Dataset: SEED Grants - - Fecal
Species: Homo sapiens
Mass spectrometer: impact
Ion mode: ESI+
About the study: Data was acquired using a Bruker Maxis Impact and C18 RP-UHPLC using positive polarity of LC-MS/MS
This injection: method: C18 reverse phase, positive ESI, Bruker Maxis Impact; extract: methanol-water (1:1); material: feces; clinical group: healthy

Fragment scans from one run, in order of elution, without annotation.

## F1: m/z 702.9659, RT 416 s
89.063,50
121.069,24
133.091,100
144.082,45
147.086,16
165.097,18
166.096,36
177.119,59
188.110,21
221.147,18
247.215,65
248.218,15
291.243,65
363.191,13
365.148,16
407.217,32
451.246,37
495.274,29

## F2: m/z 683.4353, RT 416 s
89.063,2
121.070,1
133.091,4
144.083,2
147.086,1
165.097,1
166.097,2
177.119,2
188.111,1
247.215,3
291.243,2
407.219,1
451.247,2
495.275,1
680.427,6
680.929,4
681.432,2
683.435,100

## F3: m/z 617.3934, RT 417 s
85.105,1
89.063,2
121.069,1
133.091,3
144.083,2
147.086,1
166.098,1
177.119,2
247.215,2
291.243,1
407.219,1
451.246,2
495.274,1
614.384,8
614.887,5
615.387,2
615.889,1
617.393,100

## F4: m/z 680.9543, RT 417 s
89.063,51
121.069,28
133.091,100
144.083,40
165.098,19
166.097,38
177.120,61
188.111,19
247.215,76
291.243,50
337.118,24
363.191,18
365.150,54
407.219,35
451.246,41
495.274,28
677.468,48
678.472,34

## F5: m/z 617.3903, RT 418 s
89.063,2
121.069,1
133.091,3
144.082,1
165.096,1
166.097,1
177.118,2
247.214,2
291.242,1
319.235,1
407.217,1
451.243,1
495.273,1
614.380,8
614.883,4
615.384,3
615.885,1
617.390,100

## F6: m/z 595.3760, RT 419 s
89.063,2
121.069,1
133.090,3
144.082,1
147.085,1
165.097,1
166.096,1
177.118,2
247.215,2
291.241,1
407.217,1
451.246,2
495.271,1
592.368,8
592.870,5
593.370,2
593.873,1
595.376,100

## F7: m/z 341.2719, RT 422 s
105.035,21
106.040,1
163.079,19
164.083,1
207.056,1
339.225,3
341.272,100

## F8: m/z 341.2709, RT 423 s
95.085,1
105.035,18
106.038,1
107.088,1
163.078,17
207.056,1
255.095,1
273.105,1
339.220,3
341.272,100

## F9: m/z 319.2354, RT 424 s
89.062,5
95.088,7
105.036,8
151.072,5
159.121,4
161.103,5
183.144,8
199.115,5
207.054,6
227.113,5
251.088,8
277.103,5
317.211,9
319.236,100

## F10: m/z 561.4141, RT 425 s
89.063,1
133.090,1
177.118,1
559.356,1
561.416,100

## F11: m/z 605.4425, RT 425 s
89.062,1
133.090,1
144.083,1
177.119,1
319.233,1
353.213,1
365.149,1
371.223,1
602.228,3
602.385,3
602.886,2
603.228,1
603.389,2
605.444,100

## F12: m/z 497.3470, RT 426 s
85.105,1
89.065,3
133.094,4
155.020,1
177.124,1
207.067,1
241.229,4
277.110,1
319.157,1
371.233,1
415.207,1
433.218,1
451.229,1
477.323,1
494.339,11
494.841,9
495.319,5
497.348,100

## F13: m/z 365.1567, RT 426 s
89.065,3
105.039,5
109.107,3
163.036,3
181.049,4
196.097,5
207.061,6
227.074,4
233.080,5
243.113,13
251.093,9
277.114,5
341.270,3
353.219,4
362.254,9
362.756,17
363.266,7
365.156,100

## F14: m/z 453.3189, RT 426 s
89.066,4
133.093,3
177.123,1
207.065,2
233.082,3
241.230,3
251.096,3
275.125,3
277.111,2
321.140,2
353.220,3
371.232,7
428.294,2
450.310,27
450.813,17
451.317,7
451.817,1
453.319,100

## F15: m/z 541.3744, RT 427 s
85.106,1
89.064,2
133.093,3
144.086,2
166.100,1
177.123,2
221.150,1
241.230,3
289.176,1
333.207,1
371.230,1
419.250,1
525.318,1
538.368,6
538.869,4
539.372,4
539.677,2
541.376,100

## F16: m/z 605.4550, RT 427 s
89.065,1
133.094,2
144.086,1
177.121,2
233.090,1
234.096,1
319.243,1
365.160,2
371.233,1
381.117,1
382.119,1
602.241,11
602.397,16
602.900,13
603.246,5
603.402,7
603.899,1
605.457,100

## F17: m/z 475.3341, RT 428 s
472.324,5
472.827,3
473.372,100
475.334,31

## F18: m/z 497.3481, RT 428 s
85.106,1
89.065,2
133.093,3
144.085,1
177.122,1
241.231,3
277.110,1
289.179,1
333.207,1
433.214,1
472.320,1
477.324,1
494.339,11
494.840,9
495.342,5
495.653,1
495.841,1
497.348,100

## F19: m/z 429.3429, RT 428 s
251.095,1
277.113,1
324.345,1
339.241,1
371.234,1
406.280,1
427.301,1
427.323,1
429.343,100

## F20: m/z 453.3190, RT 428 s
89.065,4
133.094,3
177.122,2
207.065,2
233.083,2
241.231,3
251.095,3
275.128,1
277.112,3
321.140,2
353.218,2
371.231,3
428.298,3
429.302,1
450.310,27
450.812,22
451.313,7
453.320,100

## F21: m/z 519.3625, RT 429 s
516.353,9
516.855,6
517.400,80
519.362,100

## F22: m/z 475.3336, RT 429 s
472.324,14
472.826,11
473.371,100
475.334,83

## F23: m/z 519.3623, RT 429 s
89.065,2
133.094,2
516.354,9
516.854,6
517.400,54
519.363,100

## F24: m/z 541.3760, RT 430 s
85.107,1
89.065,2
133.092,3
144.085,1
166.101,1
177.122,1
241.231,1
251.095,1
277.111,1
333.208,1
363.184,1
375.217,1
538.368,9
538.869,6
539.369,3
539.679,1
539.867,1
541.376,100

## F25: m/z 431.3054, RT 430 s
251.095,5
428.297,18
428.799,17
429.343,100
431.306,29

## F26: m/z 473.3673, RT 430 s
89.064,4
133.093,5
144.086,1
177.124,2
207.066,1
233.083,2
240.125,1
251.096,2
277.109,3
289.179,1
321.139,1
333.208,1
375.219,1
450.313,2
450.813,1
471.327,2
471.357,2
473.372,100

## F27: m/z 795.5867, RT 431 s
793.571,2
795.587,100

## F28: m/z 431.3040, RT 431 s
89.064,4
207.066,4
251.095,4
277.110,6
406.279,4
428.295,33
428.799,30
429.342,100
431.303,36

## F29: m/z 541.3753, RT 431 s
85.105,1
89.065,2
133.094,3
144.085,1
166.101,1
177.122,2
221.151,1
241.228,1
251.093,1
333.207,1
538.367,9
538.868,5
539.370,3
539.679,1
539.873,1
541.376,100

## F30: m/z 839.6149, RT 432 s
837.597,1
839.615,100

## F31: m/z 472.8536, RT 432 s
85.106,29
89.064,86
133.093,100
144.085,45
166.101,24
177.122,62
207.066,48
218.110,36
221.058,26
233.083,50
240.127,26
251.095,73
277.111,71
289.181,36
321.141,36
450.309,62
470.313,25
471.350,87

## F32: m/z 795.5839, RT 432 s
793.567,1
795.584,100

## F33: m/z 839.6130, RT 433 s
837.594,1
839.612,100

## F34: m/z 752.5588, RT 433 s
749.540,2
752.559,100

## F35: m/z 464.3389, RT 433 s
89.065,100
133.093,98
177.122,53
207.064,30
233.083,19
251.093,51
277.112,27
289.177,31
294.331,51
333.203,21
375.220,31
415.203,50
416.205,20
433.213,42
439.287,41
439.789,20
451.225,23
461.310,21

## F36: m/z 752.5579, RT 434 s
751.555,100
752.559,35

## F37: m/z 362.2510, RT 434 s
145.024,4
161.074,7
163.038,7
181.047,5
183.089,5
189.052,5
207.065,16
225.076,4
227.116,4
233.083,13
249.131,3
251.093,22
271.145,4
277.111,16
321.138,9
340.237,14
340.738,5
362.251,100

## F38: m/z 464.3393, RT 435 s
71.088,21
85.105,34
89.064,94
133.093,100
177.121,35
207.065,28
233.081,24
251.094,36
277.110,31
294.331,41
296.207,24
415.206,37
433.214,32
433.304,20
434.217,20
439.286,32
439.785,25
461.313,21

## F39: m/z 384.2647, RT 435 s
161.073,4
163.036,3
181.049,3
183.087,3
189.053,4
205.103,3
207.066,12
225.076,3
233.083,9
251.094,15
274.194,3
277.110,13
321.139,6
340.238,3
362.252,12
362.754,5
365.166,3
384.266,100

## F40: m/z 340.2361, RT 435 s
105.039,9
161.074,10
163.038,6
163.084,7
181.048,8
183.089,7
189.053,8
205.102,8
207.065,19
227.116,5
233.082,16
251.093,25
252.098,5
277.110,23
303.127,5
318.221,14
321.139,10
340.236,100

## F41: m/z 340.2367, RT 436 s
105.039,11
161.073,9
163.035,8
163.084,10
181.047,6
183.088,6
189.053,8
205.103,7
207.064,20
225.076,4
227.117,7
233.082,21
249.130,5
251.094,26
277.110,20
318.222,14
321.137,8
340.237,100

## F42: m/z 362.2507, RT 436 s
145.026,3
161.074,7
163.038,7
181.047,5
183.088,5
189.054,5
207.064,15
225.076,5
233.084,13
249.133,4
251.093,21
271.144,4
277.110,19
318.227,3
321.140,9
340.237,13
340.738,4
362.252,100

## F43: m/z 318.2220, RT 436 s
145.025,6
149.067,7
150.070,8
161.073,11
163.036,14
181.048,7
183.086,8
189.054,12
205.102,14
207.065,24
225.077,6
227.116,10
233.081,18
251.092,35
252.097,4
277.110,23
296.209,13
318.222,100

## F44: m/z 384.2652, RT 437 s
145.025,3
161.073,4
163.037,6
181.046,3
183.091,3
189.054,3
205.101,3
207.064,12
233.083,9
251.093,19
271.147,3
277.110,15
293.161,4
321.139,7
362.253,12
362.752,5
365.165,4
384.266,100

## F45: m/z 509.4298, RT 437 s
71.090,15
85.106,23
89.064,83
133.093,100
144.084,11
177.122,41
207.066,15
251.094,16
274.193,17
289.175,13
296.211,12
318.224,12
327.217,13
333.205,16
475.335,13
483.316,23
483.816,15
507.353,62

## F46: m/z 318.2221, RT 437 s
145.026,7
149.067,9
150.071,8
161.074,12
163.036,12
181.049,12
183.088,13
189.053,10
205.102,13
207.064,24
225.076,6
227.115,8
233.082,20
251.093,31
252.095,5
277.110,26
296.207,13
318.223,100

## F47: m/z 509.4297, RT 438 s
71.089,11
85.106,31
89.064,96
133.093,100
134.096,13
144.084,10
177.122,44
251.094,10
274.194,24
289.179,11
296.209,12
318.224,11
327.221,13
333.203,15
340.236,13
475.329,11
483.313,13
507.354,34

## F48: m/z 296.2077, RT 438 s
119.008,11
126.049,8
139.060,14
145.024,15
148.063,7
161.074,36
163.036,26
181.049,23
183.087,26
189.053,20
205.101,28
207.065,70
225.078,13
233.082,42
251.093,70
274.194,16
277.112,44
296.208,100

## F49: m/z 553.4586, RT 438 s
71.090,9
85.105,20
89.064,79
133.093,100
177.122,46
221.150,8
277.111,9
296.208,11
318.222,18
318.726,8
340.235,13
362.251,9
504.358,8
519.358,15
519.864,10
527.341,8
527.844,8
551.390,14

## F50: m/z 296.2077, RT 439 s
119.009,5
139.059,9
145.025,11
148.066,6
161.073,30
163.037,25
181.048,19
183.088,27
189.053,15
205.101,23
207.066,43
225.075,15
233.082,37
251.093,54
274.195,8
277.110,34
278.115,7
296.208,100

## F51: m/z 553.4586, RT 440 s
71.089,10
85.105,20
89.064,82
111.124,8
133.093,100
177.122,41
296.209,16
318.221,24
318.725,10
340.237,14
340.738,9
362.253,10
371.246,10
504.354,9
519.360,11
527.340,9
550.387,7
551.384,10

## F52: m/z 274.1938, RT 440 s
100.996,9
119.008,12
126.052,8
137.018,11
139.061,18
145.024,25
148.065,13
161.074,66
163.037,67
181.049,40
183.088,65
189.053,37
207.065,100
208.069,11
225.076,19
233.082,49
251.093,75
274.194,86

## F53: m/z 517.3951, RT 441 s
89.064,1
133.093,1
144.084,1
177.123,1
515.380,1
517.397,100

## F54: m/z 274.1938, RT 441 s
100.995,14
119.008,24
126.049,11
137.019,13
139.059,34
145.026,26
148.066,10
161.073,72
163.036,51
181.049,35
183.088,78
189.053,29
207.065,100
225.077,13
233.082,58
251.093,88
252.182,9
274.192,96

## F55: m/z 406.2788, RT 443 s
133.093,3
161.075,3
163.036,4
181.047,3
183.087,4
189.051,3
207.065,10
233.083,7
251.094,14
252.180,6
277.110,14
303.126,3
315.170,3
321.139,6
365.167,3
384.266,8
384.768,4
406.279,100

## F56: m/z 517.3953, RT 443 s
89.064,7
133.093,9
144.085,4
166.100,2
177.121,5
233.083,2
251.095,2
274.193,3
277.108,3
289.177,2
296.206,3
318.223,2
333.212,2
362.247,1
375.215,2
514.338,2
515.381,12
517.397,100

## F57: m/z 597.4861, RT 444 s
71.088,7
85.106,14
89.064,68
117.098,7
127.155,9
133.093,100
177.121,42
183.221,9
318.223,24
340.236,17
340.738,7
362.251,27
384.264,14
384.764,8
406.282,7
531.413,7
548.383,11
594.414,8

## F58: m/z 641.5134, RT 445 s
85.105,14
89.064,59
133.092,100
177.121,41
183.221,15
325.215,78
326.220,12
337.122,53
338.125,12
340.235,21
340.740,9
362.251,19
384.264,15
406.281,12
428.296,9
575.442,13
592.413,17
638.449,10

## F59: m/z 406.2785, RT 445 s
161.073,5
163.037,5
181.047,4
183.088,5
205.102,3
207.065,11
225.078,3
227.114,3
233.082,11
251.094,17
252.182,8
277.111,12
315.171,2
321.139,7
365.169,4
384.263,13
384.768,6
406.279,100

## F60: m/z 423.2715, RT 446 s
134.991,10
153.003,43
162.988,32
180.999,100
182.003,5
199.010,15
237.064,5
